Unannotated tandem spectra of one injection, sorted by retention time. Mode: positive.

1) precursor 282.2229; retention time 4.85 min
97.9671 / 36, 106.0566 / 37, 129.1605 / 28, 138.9198 / 33, 141.0721 / 37
157.9823 / 41, 167.0676 / 35, 168.0698 / 40, 170.1014 / 32, 181.0845 / 39
182.0877 / 38, 194.0936 / 36, 196.1111 / 100, 196.1331 / 29, 197.1181 / 76
210.1300 / 99, 225.1473 / 30, 226.1398 / 33, 234.9027 / 37, 239.1527 / 31
260.1131 / 43, 272.9304 / 49

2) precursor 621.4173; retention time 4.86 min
208.0359 / 17, 218.9166 / 13, 240.9165 / 15, 250.9128 / 19, 284.9260 / 19
288.8532 / 21, 335.8599 / 15, 343.0618 / 11, 344.8557 / 12, 356.1192 / 17
356.8858 / 13, 376.8867 / 11, 393.0093 / 14, 393.2974 / 15, 408.9261 / 18
414.3492 / 12, 475.8047 / 18, 488.3196 / 18, 519.7731 / 13, 550.7172 / 13
606.5823 / 11, 621.4127 / 100

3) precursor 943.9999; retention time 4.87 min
300.1302 / 21, 332.9442 / 22, 368.9650 / 18, 371.0821 / 19, 381.9532 / 19
395.4787 / 25, 426.3163 / 17, 523.8232 / 17, 542.7494 / 20, 570.7647 / 17
579.1065 / 20, 598.9052 / 21, 608.6862 / 22, 651.1344 / 19, 666.9683 / 25
700.9233 / 22, 735.4786 / 21, 768.8771 / 20, 903.2535 / 18, 905.6477 / 19
921.9856 / 19, 944.0015 / 100

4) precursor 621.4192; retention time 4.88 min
111.0391 / 7, 208.0327 / 6, 216.1423 / 7, 273.1668 / 7, 280.8684 / 7
306.9647 / 5, 316.9195 / 5, 342.8770 / 6, 361.3321 / 6, 362.9000 / 6
383.8693 / 7, 398.2502 / 5, 423.9321 / 6, 459.2195 / 8, 473.9565 / 6
483.9046 / 8, 497.9895 / 6, 546.9771 / 6, 607.4887 / 7, 616.3309 / 6
619.4279 / 6, 621.4168 / 100

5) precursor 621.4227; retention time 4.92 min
119.8393 / 2, 126.0600 / 2, 250.1680 / 2, 262.1907 / 2, 262.8841 / 2
275.1212 / 2, 290.9168 / 2, 327.0981 / 2, 331.2109 / 2, 337.9165 / 3
345.0256 / 3, 351.0779 / 2, 371.2320 / 2, 404.9231 / 2, 428.8519 / 2
500.5604 / 2, 546.1679 / 2, 592.4742 / 2, 611.0509 / 2, 618.5025 / 2
619.4037 / 2, 621.4174 / 100

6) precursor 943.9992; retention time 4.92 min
132.9816 / 87, 221.0478 / 98, 234.9057 / 59, 246.9718 / 63, 299.1280 / 63
344.1020 / 67, 537.7861 / 87, 559.7448 / 59, 570.7224 / 70, 582.7913 / 89
592.6487 / 80, 621.4263 / 61, 631.8190 / 100, 634.4080 / 72, 646.1472 / 78
647.1341 / 59, 708.0184 / 70, 712.6652 / 70, 724.1451 / 85, 750.0976 / 80
859.4800 / 85, 937.7567 / 67

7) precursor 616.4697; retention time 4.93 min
168.9766 / 98, 175.1354 / 100, 204.8188 / 73, 213.9361 / 87, 242.9131 / 77
251.8468 / 62, 252.8838 / 83, 311.0724 / 77, 330.9465 / 63, 352.8664 / 60
359.2659 / 77, 395.2535 / 65, 397.9765 / 69, 398.1473 / 63, 426.0003 / 73
432.1844 / 85, 436.0701 / 67, 451.9218 / 62, 503.9905 / 69, 518.2358 / 65
550.1520 / 73, 581.4227 / 60

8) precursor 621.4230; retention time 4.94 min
250.1787 / 3, 274.0263 / 3, 339.2019 / 3, 371.1131 / 3, 402.3880 / 3
420.8483 / 2, 429.9819 / 2, 437.4635 / 3, 443.1516 / 3, 485.6535 / 3
518.9474 / 3, 522.0214 / 4, 540.6654 / 3, 541.2533 / 3, 545.3496 / 2
545.9772 / 3, 546.4564 / 2, 610.6574 / 3, 613.9374 / 3, 614.2481 / 2
618.8787 / 2, 621.4184 / 100

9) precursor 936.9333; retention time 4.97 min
158.9970 / 10, 180.9872 / 10, 261.9426 / 11, 291.1579 / 13, 305.1231 / 13
315.1082 / 11, 322.1138 / 13, 330.6786 / 13, 334.9336 / 10, 336.9445 / 10
351.9174 / 12, 385.1341 / 11, 403.0229 / 9, 483.9531 / 9, 484.4698 / 10
498.9265 / 74, 499.9379 / 58, 500.9203 / 100, 501.9267 / 25, 502.9178 / 44
708.9507 / 10, 916.0701 / 10

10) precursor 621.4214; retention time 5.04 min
133.9841 / 52, 140.0715 / 65, 180.0334 / 61, 225.1172 / 64, 226.7896 / 52
249.1785 / 73, 257.1011 / 58, 258.0914 / 50, 280.0828 / 48, 296.0927 / 52
299.3551 / 53, 317.1393 / 58, 343.6553 / 53, 344.1905 / 56, 372.7827 / 67
377.8259 / 52, 389.1989 / 56, 455.5506 / 48, 481.7400 / 80, 535.4529 / 50
619.1656 / 53, 619.3973 / 100

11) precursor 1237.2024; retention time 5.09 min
161.1399 / 10, 202.8893 / 9, 228.0383 / 10, 279.8522 / 11, 316.1880 / 100
318.1894 / 12, 408.2862 / 11, 517.3209 / 12, 520.8533 / 12, 650.4749 / 13
676.5273 / 9, 761.3521 / 11, 780.2939 / 10, 794.3951 / 14, 864.9442 / 14
890.0713 / 10, 894.5600 / 9, 907.1285 / 10, 928.4547 / 10, 943.9761 / 9
944.0218 / 9, 979.0052 / 12

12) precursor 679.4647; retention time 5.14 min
107.0428 / 3, 182.0232 / 3, 246.8311 / 3, 263.1650 / 3, 332.1934 / 3
335.1928 / 3, 338.1727 / 3, 351.1787 / 3, 379.0768 / 3, 384.0999 / 2
481.1552 / 2, 488.9620 / 3, 492.1270 / 3, 563.0554 / 4, 605.1127 / 3
607.4846 / 3, 608.0292 / 3, 646.2284 / 3, 651.5823 / 3, 675.8859 / 3
677.8795 / 3, 679.4582 / 100

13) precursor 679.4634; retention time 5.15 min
236.0940 / 3, 303.1003 / 3, 304.1230 / 3, 332.2116 / 2, 342.6750 / 3
373.8368 / 2, 378.8484 / 3, 405.9895 / 3, 430.0607 / 3, 433.0417 / 2
450.1723 / 3, 466.9037 / 3, 478.8139 / 3, 486.9398 / 3, 487.1199 / 2
506.4066 / 3, 514.5728 / 2, 532.7766 / 3, 546.3777 / 3, 592.4166 / 2
622.8168 / 2, 679.4601 / 100

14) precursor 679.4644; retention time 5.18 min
191.0610 / 4, 195.9642 / 3, 231.9623 / 4, 309.9152 / 3, 312.0703 / 3
313.8484 / 3, 322.0497 / 4, 383.9166 / 3, 437.1765 / 3, 437.2074 / 4
456.7029 / 3, 503.8164 / 4, 517.0496 / 4, 532.0002 / 3, 543.9609 / 3
567.3091 / 3, 568.0441 / 3, 583.8057 / 4, 615.8821 / 3, 675.1461 / 3
677.5374 / 3, 679.4599 / 100

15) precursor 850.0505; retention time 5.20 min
107.9652 / 5, 132.9885 / 5, 235.9654 / 5, 262.1489 / 5, 307.1778 / 5
338.0848 / 5, 367.8842 / 5, 407.1852 / 5, 431.9570 / 5, 434.9196 / 5
437.1316 / 5, 437.1911 / 100, 438.1967 / 16, 439.2012 / 5, 451.9600 / 5
455.2196 / 5, 469.7849 / 5, 537.4539 / 5, 675.9742 / 7, 807.9955 / 10
808.9832 / 5, 809.0642 / 6

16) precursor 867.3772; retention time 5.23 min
54.0507 / 5, 179.1534 / 5, 187.0112 / 5, 262.7390 / 7, 318.3281 / 5
356.8896 / 6, 398.8785 / 5, 405.2318 / 5, 429.2808 / 5, 431.2004 / 5
436.9684 / 5, 437.1942 / 7, 441.2600 / 5, 452.8067 / 6, 453.1671 / 100
454.1665 / 45, 455.1620 / 12, 456.1764 / 7, 472.8268 / 5, 511.8177 / 6
522.4537 / 5, 528.8741 / 5

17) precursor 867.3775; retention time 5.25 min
240.0306 / 12, 241.1048 / 6, 286.7260 / 9, 318.1219 / 6, 328.0382 / 6
339.0845 / 6, 373.9134 / 7, 405.1754 / 6, 437.1855 / 8, 438.1773 / 6
452.9971 / 8, 453.1649 / 100, 454.1701 / 22, 455.1664 / 44, 456.1924 / 7
523.2498 / 7, 531.7613 / 9, 566.0391 / 6, 621.0839 / 10, 623.8845 / 6
641.3851 / 7, 641.7026 / 7

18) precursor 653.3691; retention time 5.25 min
98.9981 / 12, 124.9986 / 9, 202.9970 / 9, 214.9182 / 8, 226.9456 / 10
240.0614 / 10, 254.1577 / 11, 286.1938 / 10, 295.9215 / 11, 339.3045 / 9
339.7886 / 9, 340.9195 / 8, 437.1928 / 100, 438.1359 / 10, 438.1935 / 40
439.1943 / 14, 477.1251 / 10, 496.8135 / 10, 530.7612 / 8, 588.7691 / 12
592.1108 / 9, 630.8737 / 10

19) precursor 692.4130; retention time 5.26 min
129.1333 / 20, 255.2313 / 20, 280.8786 / 17, 305.9824 / 18, 331.9937 / 18
333.8457 / 14, 358.8472 / 15, 364.2247 / 15, 372.8135 / 14, 392.8198 / 17
398.0320 / 12, 437.1873 / 100, 438.1958 / 29, 439.2135 / 15, 456.9877 / 13
466.2240 / 17, 482.7629 / 13, 541.3134 / 15, 562.8898 / 12, 581.8354 / 14
596.9784 / 14, 630.2889 / 14

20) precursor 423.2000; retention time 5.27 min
107.9714 / 10, 137.0284 / 12, 155.0020 / 19, 157.0306 / 16, 185.9810 / 12
200.7941 / 14, 237.0673 / 21, 247.2815 / 16, 257.1267 / 13, 264.1700 / 19
285.0804 / 20, 309.1588 / 19, 313.2174 / 13, 327.2097 / 11, 347.7593 / 16
347.9115 / 18, 355.2107 / 17, 365.2244 / 16, 374.2329 / 14, 395.3286 / 16
417.7509 / 6, 423.1957 / 100

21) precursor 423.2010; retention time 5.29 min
132.0880 / 35, 135.0807 / 16, 142.9601 / 17, 147.8898 / 19, 149.0563 / 21
160.9910 / 16, 202.1163 / 25, 208.1967 / 16, 219.0845 / 16, 231.9199 / 21
259.1062 / 15, 266.1601 / 20, 271.0202 / 18, 283.1248 / 19, 295.1861 / 16
312.1653 / 18, 312.8585 / 17, 325.3154 / 16, 328.8898 / 20, 335.0508 / 25
421.2570 / 16, 423.1989 / 100

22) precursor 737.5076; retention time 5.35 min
145.9070 / 7, 195.9893 / 8, 202.0625 / 9, 242.9256 / 6, 266.9660 / 9
291.1547 / 6, 318.9747 / 7, 331.0228 / 6, 337.1013 / 8, 437.9093 / 9
441.3521 / 8, 444.8293 / 6, 449.8766 / 6, 475.4229 / 8, 509.7262 / 7
514.7758 / 8, 544.2396 / 8, 575.5876 / 7, 595.2440 / 7, 658.0658 / 6
711.7149 / 6, 737.5001 / 100

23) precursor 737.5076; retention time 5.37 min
125.1679 / 8, 209.1656 / 7, 343.1504 / 7, 377.7413 / 6, 407.8403 / 6
408.6566 / 6, 429.1738 / 7, 429.8419 / 7, 438.2551 / 6, 489.2043 / 7
498.8168 / 7, 538.2990 / 6, 550.9557 / 6, 599.8807 / 6, 623.6068 / 8
675.1205 / 6, 677.2528 / 6, 678.0145 / 8, 691.6552 / 9, 729.7103 / 6
734.9887 / 6, 737.5046 / 100

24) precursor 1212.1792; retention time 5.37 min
64.8847 / 29, 110.8569 / 21, 134.9998 / 18, 208.2082 / 17, 249.0532 / 17
287.1646 / 21, 291.1566 / 100, 292.1595 / 28, 293.1656 / 20, 293.2368 / 23
295.1588 / 21, 480.4484 / 19, 529.4420 / 23, 623.7658 / 20, 676.7454 / 17
790.8433 / 17, 799.5932 / 17, 807.7462 / 20, 852.0806 / 21, 882.8131 / 25
884.6236 / 22, 1031.0754 / 19

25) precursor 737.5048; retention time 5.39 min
107.9714 / 11, 133.9796 / 11, 253.0676 / 11, 295.2237 / 10, 299.0937 / 11
315.2003 / 13, 319.1844 / 9, 339.9906 / 11, 342.9254 / 9, 411.3122 / 15
433.9200 / 9, 437.1950 / 16, 438.2133 / 10, 454.1588 / 10, 480.7188 / 9
551.0817 / 9, 613.0651 / 10, 624.7900 / 9, 659.0565 / 9, 732.3092 / 9
735.5659 / 12, 737.4987 / 100

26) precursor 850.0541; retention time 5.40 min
120.0814 / 18, 120.9882 / 15, 154.1039 / 14, 181.8890 / 15, 256.9641 / 16
319.7358 / 19, 339.0554 / 15, 345.8470 / 14, 351.1675 / 12, 419.9915 / 18
437.1930 / 100, 437.9092 / 14, 438.1972 / 39, 439.2055 / 14, 440.5370 / 14
471.9617 / 15, 522.7722 / 12, 563.9862 / 16, 609.0063 / 13, 737.4618 / 15
807.9989 / 73, 808.9896 / 17

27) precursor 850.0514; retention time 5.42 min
147.9576 / 11, 168.1602 / 10, 303.1103 / 29, 348.9669 / 13, 404.7113 / 11
405.2199 / 12, 432.9009 / 10, 435.2272 / 15, 437.1967 / 100, 438.1135 / 10
438.1960 / 23, 439.1898 / 11, 451.9476 / 12, 471.9662 / 18, 562.7913 / 10
563.9581 / 19, 576.0845 / 13, 676.9888 / 13, 800.6291 / 10, 807.9980 / 45
808.9629 / 10, 809.0906 / 14

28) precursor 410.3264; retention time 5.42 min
105.0710 / 59, 133.0666 / 54, 147.0319 / 41, 165.0569 / 45, 193.1494 / 42
194.8237 / 54, 211.9120 / 39, 239.0451 / 47, 246.1282 / 44, 247.1566 / 37
250.1223 / 40, 254.9519 / 43, 257.1429 / 37, 307.2582 / 28, 308.9526 / 39
309.2466 / 46, 331.2112 / 37, 341.2369 / 100, 359.2473 / 40, 366.3934 / 56
392.2129 / 32, 393.2858 / 38

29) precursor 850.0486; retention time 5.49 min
52.0689 / 18, 175.9867 / 16, 184.9510 / 16, 239.1741 / 21, 287.1171 / 17
297.9381 / 22, 340.9268 / 17, 391.2041 / 19, 437.1936 / 100, 438.1996 / 55
439.1999 / 18, 448.8595 / 14, 461.0001 / 17, 461.8423 / 20, 543.9792 / 15
563.9733 / 17, 604.8577 / 16, 674.7011 / 16, 675.9579 / 17, 696.0320 / 21
696.0845 / 16, 807.9995 / 32

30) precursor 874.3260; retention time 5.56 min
129.0496 / 14, 135.0020 / 16, 204.1158 / 14, 217.0651 / 18, 334.2131 / 16
355.1002 / 14, 377.1763 / 21, 389.0576 / 18, 396.9487 / 13, 428.0690 / 13
433.1969 / 39, 434.2057 / 16, 460.9231 / 15, 469.3448 / 14, 509.2675 / 16
543.2096 / 100, 544.2131 / 32, 545.2125 / 83, 546.2211 / 20, 547.2054 / 14
563.0172 / 14, 611.7594 / 13

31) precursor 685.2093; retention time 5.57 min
129.9896 / 10, 146.1763 / 12, 166.9775 / 11, 174.0829 / 9, 220.9295 / 13
245.0706 / 10, 298.0377 / 18, 302.8918 / 16, 324.9204 / 10, 339.0736 / 10
353.1544 / 9, 354.0969 / 100, 355.1028 / 17, 356.0984 / 27, 357.0926 / 12
372.1057 / 13, 373.1183 / 10, 398.1354 / 9, 505.8779 / 10, 551.1422 / 11
600.4703 / 10, 619.4186 / 11

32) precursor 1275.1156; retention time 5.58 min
145.0451 / 24, 236.7457 / 20, 288.9156 / 18, 341.0556 / 15, 354.0960 / 100
355.0985 / 31, 357.1017 / 24, 463.9750 / 20, 566.7071 / 18, 650.2212 / 17
771.8996 / 17, 840.9965 / 17, 931.4957 / 15, 943.9826 / 46, 944.0667 / 27
944.9757 / 20, 965.6932 / 14, 986.7739 / 15, 999.5001 / 15, 999.7329 / 22
1033.5623 / 18, 1082.0890 / 22

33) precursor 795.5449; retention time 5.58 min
136.0795 / 13, 231.9410 / 15, 239.0726 / 12, 317.0509 / 12, 326.8930 / 12
335.7869 / 17, 410.3399 / 17, 411.2233 / 10, 423.8055 / 10, 464.2065 / 9
481.2599 / 11, 527.8167 / 14, 562.5264 / 14, 583.8296 / 10, 642.0054 / 16
664.0577 / 12, 668.0333 / 13, 706.4042 / 14, 760.1171 / 11, 793.4868 / 10
793.9297 / 10, 795.5400 / 100

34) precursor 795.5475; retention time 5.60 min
332.8503 / 17, 347.2289 / 8, 387.9595 / 12, 389.8513 / 9, 435.1647 / 11
437.2056 / 16, 516.1539 / 14, 530.7798 / 17, 531.6055 / 15, 550.8621 / 14
562.1018 / 14, 567.4418 / 17, 585.1482 / 11, 612.7891 / 12, 634.4885 / 13
635.6672 / 11, 695.1033 / 12, 721.4272 / 17, 742.8873 / 12, 750.7631 / 12
793.6215 / 14, 795.5380 / 100

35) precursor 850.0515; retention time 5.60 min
94.0108 / 24, 101.8844 / 23, 155.9252 / 24, 202.0200 / 28, 256.9609 / 22
269.1720 / 32, 315.1755 / 32, 331.2183 / 26, 351.1713 / 24, 460.9747 / 21
471.3565 / 21, 501.1084 / 20, 540.7952 / 22, 548.9205 / 22, 563.9625 / 18
565.9541 / 22, 606.7588 / 19, 675.9842 / 45, 739.5062 / 22, 807.9914 / 100
808.0740 / 27, 808.1815 / 21

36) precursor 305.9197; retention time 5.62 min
116.0482 / 20, 151.0177 / 100, 153.0132 / 21, 158.8515 / 20, 162.1293 / 22
176.9437 / 22, 177.1689 / 17, 179.0134 / 32, 181.0095 / 22, 186.1167 / 20
190.9482 / 19, 193.9995 / 22, 196.0005 / 25, 200.8533 / 20, 204.1812 / 16
207.0679 / 22, 212.2330 / 27, 213.2554 / 18, 251.2186 / 24, 263.1035 / 17
290.8625 / 24, 305.9184 / 18

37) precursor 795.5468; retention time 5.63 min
141.9575 / 33, 220.9412 / 24, 228.1134 / 33, 239.1126 / 22, 359.2281 / 29
431.8286 / 25, 437.1920 / 51, 437.2261 / 34, 439.1843 / 27, 465.1845 / 31
465.3734 / 33, 466.5506 / 24, 472.8265 / 25, 510.2697 / 23, 567.1239 / 28
573.7407 / 33, 575.8164 / 22, 665.0734 / 24, 667.3440 / 22, 734.8152 / 22
793.5313 / 31, 795.5383 / 100

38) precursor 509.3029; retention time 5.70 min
58.0450 / 25, 123.1211 / 29, 156.0944 / 28, 157.1405 / 27, 177.0314 / 26
180.1432 / 32, 212.1526 / 40, 226.1999 / 31, 233.0908 / 31, 243.1342 / 94
244.1439 / 28, 255.2268 / 29, 256.2470 / 29, 268.0143 / 26, 289.1557 / 100
309.3236 / 27, 312.2892 / 43, 313.1720 / 28, 358.1167 / 26, 382.9465 / 27
408.8218 / 29, 506.3441 / 28

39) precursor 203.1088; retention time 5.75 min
101.9526 / 17, 102.1356 / 5, 119.0193 / 32, 127.9959 / 18, 135.1015 / 12
146.0752 / 26, 155.0863 / 21, 165.1104 / 17, 174.0920 / 20, 188.1060 / 100
190.8959 / 7

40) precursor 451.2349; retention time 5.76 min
108.0810 / 71, 113.9268 / 54, 117.9642 / 77, 144.1380 / 61, 152.0404 / 92
165.0593 / 100, 217.1045 / 69, 224.1538 / 66, 242.9658 / 57, 251.1965 / 95
259.0964 / 56, 271.9349 / 54, 310.1359 / 56, 322.2460 / 67, 337.8140 / 51
341.2458 / 71, 364.2248 / 66, 367.9147 / 54, 390.2482 / 80, 421.4487 / 92
448.2946 / 52, 449.2180 / 59

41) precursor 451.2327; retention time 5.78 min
103.0185 / 12, 158.9268 / 10, 180.8677 / 8, 181.2185 / 7, 185.1134 / 8
211.8539 / 9, 233.1550 / 12, 239.1834 / 17, 286.1400 / 7, 289.0934 / 8
302.7394 / 18, 323.2830 / 8, 328.2078 / 8, 345.3991 / 8, 349.8074 / 11
368.8506 / 7, 384.2207 / 8, 411.1466 / 12, 445.1818 / 7, 448.5181 / 11
449.2898 / 10, 451.2301 / 100

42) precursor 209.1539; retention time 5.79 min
66.0264 / 17, 103.0508 / 18, 107.0881 / 27, 109.0682 / 25, 109.1035 / 20
123.0393 / 19, 123.1144 / 24, 124.0458 / 21, 128.0567 / 20, 133.1023 / 26
135.0807 / 21, 136.0829 / 20, 136.1120 / 26, 152.0895 / 18, 160.0755 / 19
164.0840 / 20, 176.1161 / 20, 179.1086 / 41, 180.1119 / 18, 194.1325 / 42
195.1376 / 24, 209.1503 / 100

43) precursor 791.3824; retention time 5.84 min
132.9838 / 16, 134.0671 / 21, 195.0291 / 24, 219.1609 / 17, 249.1660 / 19
277.1916 / 20, 293.0934 / 19, 307.1463 / 26, 333.1516 / 22, 387.0543 / 17
407.1773 / 100, 409.1750 / 20, 410.2068 / 24, 446.8714 / 22, 461.9707 / 17
464.9271 / 18, 466.8259 / 21, 543.0698 / 25, 553.2795 / 22, 622.7665 / 17
625.2972 / 25, 689.7610 / 17

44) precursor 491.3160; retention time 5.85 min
146.8266 / 23, 149.1339 / 19, 183.9454 / 20, 209.0819 / 18, 212.9590 / 21
216.1219 / 20, 234.1284 / 17, 235.1680 / 18, 254.1376 / 23, 257.1475 / 100
258.1649 / 24, 265.1704 / 27, 275.1599 / 27, 281.1589 / 23, 282.1586 / 19
326.2634 / 20, 343.0984 / 20, 358.1312 / 18, 380.2156 / 34, 381.7239 / 18
426.3166 / 20, 465.2961 / 18

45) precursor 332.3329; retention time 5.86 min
91.0528 / 40, 92.0565 / 21, 104.0614 / 26, 116.0610 / 25, 117.0645 / 18
123.1143 / 17, 134.9511 / 21, 138.8657 / 20, 147.1138 / 24, 154.1952 / 19
159.0773 / 18, 173.8886 / 19, 214.9648 / 17, 221.0033 / 16, 240.2672 / 43
269.0085 / 18, 274.2173 / 16, 290.9744 / 18, 291.1782 / 19, 300.1166 / 19
320.0025 / 24, 332.3359 / 100

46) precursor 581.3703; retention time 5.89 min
129.9874 / 25, 142.0596 / 36, 179.9695 / 27, 184.1129 / 29, 216.9451 / 37
226.9337 / 30, 227.0176 / 29, 249.1190 / 26, 262.0877 / 27, 283.1884 / 29
292.9130 / 39, 295.1723 / 25, 298.2097 / 28, 307.1325 / 40, 329.0846 / 29
331.1748 / 36, 335.1745 / 34, 361.1736 / 32, 367.0144 / 27, 418.0399 / 46
442.4523 / 31, 581.3627 / 100

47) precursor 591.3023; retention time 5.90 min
111.1189 / 8, 120.0290 / 12, 134.8218 / 11, 171.9834 / 11, 212.0076 / 8
221.0331 / 8, 232.2473 / 8, 261.1382 / 7, 272.8778 / 9, 295.1245 / 8
307.1427 / 100, 308.1513 / 27, 309.1450 / 10, 309.2010 / 8, 325.1409 / 11
349.8709 / 9, 353.1600 / 9, 385.4547 / 9, 445.0448 / 8, 455.1731 / 9
471.2314 / 11, 525.7435 / 9

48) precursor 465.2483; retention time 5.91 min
137.9597 / 28, 157.0357 / 32, 171.8999 / 26, 189.1254 / 32, 190.0939 / 38
247.0595 / 28, 250.8404 / 26, 251.1368 / 23, 269.1557 / 18, 283.1148 / 23
296.8709 / 20, 314.2117 / 23, 346.7470 / 25, 353.1493 / 49, 353.2818 / 30
364.3276 / 31, 387.1172 / 22, 390.1973 / 24, 422.3524 / 23, 447.0864 / 23
463.5338 / 19, 465.2415 / 100

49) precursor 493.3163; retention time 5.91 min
111.0413 / 9, 126.8861 / 10, 140.1776 / 10, 155.0700 / 12, 171.0629 / 11
171.9155 / 10, 187.1500 / 11, 200.1010 / 15, 243.1335 / 12, 266.7806 / 10
273.9342 / 9, 314.2047 / 9, 323.2188 / 10, 341.0190 / 12, 395.8237 / 13
397.9371 / 9, 401.1515 / 11, 434.7995 / 13, 442.2599 / 9, 469.0909 / 11
490.2745 / 10, 493.3110 / 100

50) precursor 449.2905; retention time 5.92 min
127.0407 / 12, 140.1446 / 8, 160.1108 / 9, 178.1133 / 8, 179.8040 / 8
188.0250 / 8, 199.0943 / 12, 204.9812 / 9, 223.0973 / 9, 224.9890 / 14
230.8027 / 13, 268.0629 / 14, 284.0196 / 11, 289.7333 / 10, 323.2186 / 8
324.1639 / 9, 329.1604 / 9, 337.1622 / 15, 400.3585 / 10, 404.0986 / 10
405.1716 / 9, 449.2875 / 100

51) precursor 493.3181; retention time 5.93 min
98.0341 / 28, 120.9838 / 18, 135.0529 / 18, 155.0591 / 23, 162.0837 / 22
167.9150 / 18, 176.0184 / 20, 177.8823 / 14, 194.0492 / 26, 201.0057 / 14
241.1389 / 20, 255.1138 / 16, 258.1587 / 17, 305.3701 / 13, 321.1965 / 18
339.0114 / 14, 375.2193 / 24, 422.4177 / 18, 423.1628 / 14, 438.1924 / 14
449.2012 / 17, 493.3157 / 100

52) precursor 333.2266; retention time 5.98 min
105.1260 / 21, 110.1120 / 19, 123.1121 / 22, 155.8630 / 21, 174.0945 / 35
202.0849 / 19, 214.1252 / 16, 241.2160 / 21, 243.1554 / 35, 244.1642 / 16
256.1682 / 43, 258.1877 / 30, 270.1809 / 35, 271.1919 / 62, 273.2163 / 18
277.1683 / 30, 286.2134 / 61, 298.1721 / 18, 303.1896 / 17, 312.2986 / 18
314.2110 / 100, 315.2104 / 41

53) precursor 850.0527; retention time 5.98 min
226.9575 / 29, 236.9691 / 34, 268.9138 / 27, 360.8178 / 26, 386.2596 / 27
426.8303 / 28, 462.9977 / 28, 463.1219 / 25, 505.3047 / 26, 520.7668 / 26
537.2459 / 30, 538.8201 / 25, 553.1763 / 30, 554.1925 / 35, 602.5689 / 30
675.9744 / 42, 696.0213 / 26, 760.5172 / 32, 807.8356 / 32, 808.0076 / 100
809.0272 / 47, 810.0150 / 25

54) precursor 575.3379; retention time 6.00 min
161.0919 / 10, 188.0167 / 12, 201.1297 / 11, 219.0666 / 11, 278.0670 / 11
278.1766 / 9, 283.2284 / 10, 298.8904 / 13, 299.1634 / 100, 300.1604 / 23
301.0586 / 10, 301.1273 / 12, 307.2509 / 10, 315.1399 / 15, 317.1716 / 29
318.0367 / 13, 318.1609 / 11, 328.1896 / 11, 340.6696 / 10, 340.9635 / 10
462.3942 / 10, 573.3117 / 10

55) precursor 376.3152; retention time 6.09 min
71.9059 / 31, 102.0932 / 37, 102.1074 / 44, 104.0919 / 28, 123.1165 / 100
128.1050 / 31, 140.1445 / 32, 157.0156 / 25, 163.1445 / 39, 170.9121 / 29
188.9238 / 28, 202.1019 / 24, 202.9063 / 34, 225.0575 / 26, 309.1307 / 27
311.2902 / 40, 312.2881 / 25, 313.3159 / 27, 360.0811 / 31, 361.1885 / 28
362.1310 / 26, 369.3569 / 47

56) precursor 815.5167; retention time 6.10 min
142.0548 / 20, 155.9649 / 14, 265.9618 / 16, 352.8775 / 18, 363.0178 / 22
368.2086 / 20, 409.1552 / 20, 433.3394 / 15, 444.7869 / 21, 463.2419 / 18
484.0843 / 17, 507.2752 / 18, 512.6732 / 16, 540.7947 / 19, 541.1465 / 16
554.8300 / 17, 607.0966 / 17, 697.4135 / 20, 717.1351 / 16, 776.4346 / 16
797.1010 / 16, 815.5060 / 100

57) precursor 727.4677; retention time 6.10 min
172.0719 / 100, 184.1668 / 61, 200.1064 / 66, 203.0594 / 69, 228.1314 / 52
230.1107 / 65, 285.9850 / 54, 303.2208 / 68, 411.2191 / 62, 419.1962 / 48
431.1712 / 58, 449.1082 / 56, 475.2097 / 62, 504.8217 / 54, 563.3715 / 62
569.4202 / 70, 575.7447 / 52, 601.3091 / 68, 641.3463 / 63, 656.3712 / 59
701.1082 / 49, 725.0288 / 63

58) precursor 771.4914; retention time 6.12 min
120.9881 / 8, 185.0782 / 7, 194.9902 / 6, 199.0886 / 6, 204.1499 / 7
215.0903 / 6, 219.1756 / 6, 255.9377 / 6, 325.9041 / 7, 391.1805 / 6
396.8099 / 7, 401.9608 / 7, 449.1546 / 6, 507.2529 / 6, 514.7844 / 6
570.7555 / 7, 576.0743 / 7, 685.3673 / 14, 686.3635 / 6, 690.7596 / 6
769.5013 / 6, 771.4827 / 100

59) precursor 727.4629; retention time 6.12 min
111.1314 / 6, 135.0529 / 6, 157.0932 / 6, 227.1375 / 6, 261.1057 / 7
271.1459 / 7, 274.0427 / 9, 289.0459 / 7, 301.1493 / 7, 341.9308 / 6
384.1972 / 5, 392.1967 / 6, 393.9526 / 5, 394.2608 / 6, 411.0779 / 6
491.8044 / 7, 494.2084 / 6, 505.3495 / 6, 507.2804 / 6, 641.3483 / 8
642.3502 / 6, 727.4572 / 100

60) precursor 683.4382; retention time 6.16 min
125.9706 / 5, 133.0619 / 4, 140.0786 / 5, 183.1123 / 4, 186.0868 / 5
259.1092 / 4, 264.9598 / 4, 271.1563 / 4, 283.2657 / 4, 293.2365 / 4
296.3462 / 5, 332.1786 / 4, 332.9517 / 4, 340.3202 / 8, 378.8519 / 4
384.1933 / 5, 411.0859 / 4, 419.2296 / 7, 427.7643 / 4, 463.2532 / 4
597.3311 / 5, 683.4337 / 100

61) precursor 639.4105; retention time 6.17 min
111.0517 / 5, 123.1165 / 5, 172.0697 / 4, 184.1101 / 4, 199.0930 / 5
200.1093 / 4, 215.0816 / 4, 216.0898 / 4, 272.1679 / 4, 287.1458 / 7
297.0867 / 4, 301.1369 / 8, 331.1599 / 4, 335.2800 / 4, 361.1799 / 4
368.2086 / 4, 461.5173 / 4, 471.1057 / 4, 515.2542 / 4, 553.2988 / 15
554.3071 / 5, 639.4077 / 100

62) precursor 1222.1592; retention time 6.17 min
203.1218 / 13, 226.9455 / 13, 276.9266 / 12, 299.7375 / 16, 301.1436 / 100
302.1420 / 18, 303.1296 / 16, 303.1503 / 29, 303.2313 / 11, 319.1700 / 17
368.3347 / 12, 374.1751 / 10, 671.0922 / 16, 739.8251 / 13, 758.4661 / 11
776.7897 / 10, 853.8932 / 11, 873.6053 / 11, 899.6508 / 10, 943.9520 / 10
1040.8820 / 15, 1072.3750 / 11

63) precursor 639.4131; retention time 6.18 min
149.1097 / 4, 214.1283 / 4, 215.0904 / 5, 230.1078 / 4, 235.0613 / 4
241.1296 / 5, 273.1013 / 4, 285.0536 / 4, 288.1568 / 4, 301.1404 / 7
309.3023 / 5, 315.1754 / 4, 328.7200 / 4, 366.0732 / 4, 391.1996 / 5
392.2047 / 5, 401.3227 / 4, 553.3035 / 8, 554.2944 / 4, 564.4067 / 4
623.6163 / 4, 639.4059 / 100

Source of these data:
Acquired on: maXis
Preparation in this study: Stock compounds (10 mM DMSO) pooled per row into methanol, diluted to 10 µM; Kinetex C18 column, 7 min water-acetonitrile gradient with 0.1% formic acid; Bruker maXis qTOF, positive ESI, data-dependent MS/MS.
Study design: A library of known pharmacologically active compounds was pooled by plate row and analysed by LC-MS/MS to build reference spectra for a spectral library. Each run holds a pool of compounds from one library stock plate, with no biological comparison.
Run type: standard
Extract: methanol
Dose: 10 µM
Dataset: NIH Pharmacologically Active Library
